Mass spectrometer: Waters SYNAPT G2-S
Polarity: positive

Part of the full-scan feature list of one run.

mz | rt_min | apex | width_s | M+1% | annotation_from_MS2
372.8273 | 9.44 | 4.9e4 | 21 | 5 |
530.8430 | 9.44 | 3.7e4 | 17 | - |
666.7559 | 9.44 | 3.5e4 | 17 | - |
470.8035 | 9.44 | 3.2e4 | 21 | - |
568.7798 | 9.44 | 2.7e4 | 17 | - |
804.6668 | 9.44 | 2.6e4 | 21 | - |
138.9383 | 9.44 | 2.5e4 | 17 | - |
764.7315 | 9.44 | 2.2e4 | 17 | - |
806.6648 | 9.44 | 2.2e4 | 21 | - |
668.7540 | 9.44 | 2.0e4 | 17 | - |
766.7297 | 9.44 | 1.7e4 | 17 | - |
628.8189 | 9.44 | 1.6e4 | 17 | - |
570.7782 | 9.44 | 1.4e4 | 17 | - |
290.8821 | 9.44 | 1.4e4 | 21 | - |
472.8018 | 9.44 | 1.3e4 | 21 | - |
608.7148 | 9.44 | 1.3e4 | 21 | - |
486.8341 | 9.44 | 1.1e4 | 21 | - |
706.6913 | 9.44 | 1.1e4 | 21 | 32 |
510.7384 | 9.44 | 1.0e4 | 26 | - |
180.8713 | 9.44 | 8.5e3 | 30 | - |
330.8170 | 9.44 | 8.1e3 | 26 | - |
624.7458 | 9.44 | 7.9e3 | 21 | - |
610.7131 | 9.44 | 7.7e3 | 21 | - |
526.7697 | 9.44 | 7.4e3 | 21 | - |
428.7932 | 9.44 | 7.1e3 | 21 | - |
388.8582 | 9.44 | 7.0e3 | 21 | - |
846.6006 | 9.44 | 6.9e3 | 21 | - |
808.6630 | 9.44 | 6.3e3 | 21 | - |
201.9328 | 9.50 | 8.1e3 | 16 | - |
363.9845 | 9.64 | 1.4e5 | 17 | 8 |
243.9432 | 9.64 | 3.8e4 | 12 | - |
290.0081 | 9.64 | 1.6e4 | 17 | - |
203.1385 | 9.64 | 9.9e3 | 22 | - |
245.9414 | 9.64 | 6.6e3 | 21 | - |
615.0863 | 9.72 | 7.1e5 | 26 | 29 |
270.0629 | 9.72 | 2.9e4 | 12 | - |
252.0524 | 9.72 | 2.6e4 | 12 | - |
308.0184 | 9.72 | 1.7e4 | 12 | - |
126.0220 | 9.72 | 1.6e4 | 12 | - |
156.0418 | 9.72 | 1.0e4 | 17 | - |
743.1936 | 9.72 | 8.5e3 | 47 | 28 |
840.1557 | 9.72 | 6.5e3 | 38 | - |
381.2491 | 9.72 | 6.3e3 | 21 | - |
283.0613 | 9.72 | 6.3e3 | 26 | - |
204.0318 | 9.72 | 6.2e3 | 17 | - |
467.0711 | 9.78 | 3.5e4 | 29 | 23 |
549.1490 | 9.78 | 2.0e4 | 26 | - |
511.0971 | 9.78 | 1.7e4 | 29 | 26 |
195.9765 | 9.78 | 9.6e3 | 12 | - |
469.0938 | 9.87 | 6.1e4 | 21 | 17 |
137.0456 | 9.87 | 1.4e4 | 16 | - |
507.0493 | 9.87 | 8.1e3 | 21 | - |
162.1124 | 9.93 | 2.1e6 | 21 | 6 | C7H16NO3+
103.0392 | 9.93 | 1.5e5 | 16 | - |
102.0916 | 9.93 | 3.8e4 | 21 | - |
200.0678 | 9.93 | 2.5e4 | 12 | - |
588.1069 | 9.99 | 2.8e5 | 12 | 17 |
132.0770 | 9.99 | 7.3e4 | 16 | - |
348.0683 | 9.99 | 1.1e4 | 16 | - |
428.0345 | 9.99 | 7.5e3 | 29 | - |
189.1231 | 10.13 | 2.2e4 | 17 | - |
594.1573 | 10.21 | 2.4e5 | 71 | 30 |
333.0849 | 10.21 | 2.4e5 | 14 | - |
371.0402 | 10.21 | 7.2e4 | 14 | - |
204.0434 | 10.21 | 6.2e4 | 14 | - |
355.0672 | 10.21 | 1.9e4 | 17 | - |
190.1435 | 10.21 | 1.8e4 | 17 | - |
639.1980 | 10.21 | 1.3e4 | 17 | - |
703.2340 | 10.21 | 1.1e4 | 75 | 41 |
288.2269 | 10.21 | 1.0e4 | 17 | - |
758.2167 | 10.21 | 9.1e3 | 64 | - |
118.0865 | 10.21 | 7.5e3 | 17 | - |
279.0920 | 10.21 | 6.9e3 | 83 | - |
217.1541 | 10.21 | 6.5e3 | 21 | - |
577.1308 | 10.27 | 2.2e5 | 66 | 28 |
676.2348 | 10.27 | 6.2e4 | 66 | 38 |
429.1156 | 10.27 | 5.4e4 | 63 | 23 |
659.2084 | 10.27 | 4.8e4 | 63 | 35 |
786.1982 | 10.27 | 4.2e4 | 71 | - |
621.1566 | 10.27 | 2.3e4 | 63 | - |
467.0714 | 10.27 | 1.9e4 | 21 | 25 |
769.1716 | 10.27 | 1.8e4 | 59 | - |
758.3121 | 10.27 | 1.8e4 | 63 | 46 |
385.0897 | 10.27 | 1.3e4 | 63 | 25 |
193.0491 | 10.27 | 9.8e3 | 63 | 15 |
741.2859 | 10.27 | 9.1e3 | 59 | 46 |
511.1931 | 10.27 | 8.5e3 | 80 | 33 |
511.0972 | 10.27 | 8.1e3 | 38 | - |
832.2344 | 10.27 | 7.1e3 | 59 | - |
237.0751 | 10.27 | 6.9e3 | 43 | - |
833.2343 | 10.27 | 6.6e3 | 68 | 79 |
304.1742 | 10.35 | 5.7e5 | 12 | 13 |
615.0866 | 10.35 | 3.9e5 | 50 | 28 |
697.1641 | 10.35 | 1.9e5 | 50 | 34 |
807.1272 | 10.35 | 1.5e5 | 50 | 68 |
348.0688 | 10.35 | 1.1e5 | 12 | - |
745.4155 | 10.35 | 6.7e4 | 12 | - |
779.2415 | 10.35 | 4.8e4 | 50 | 43 |
659.1122 | 10.35 | 3.2e4 | 50 | 35 |
759.2043 | 10.35 | 2.5e4 | 50 | 49 |
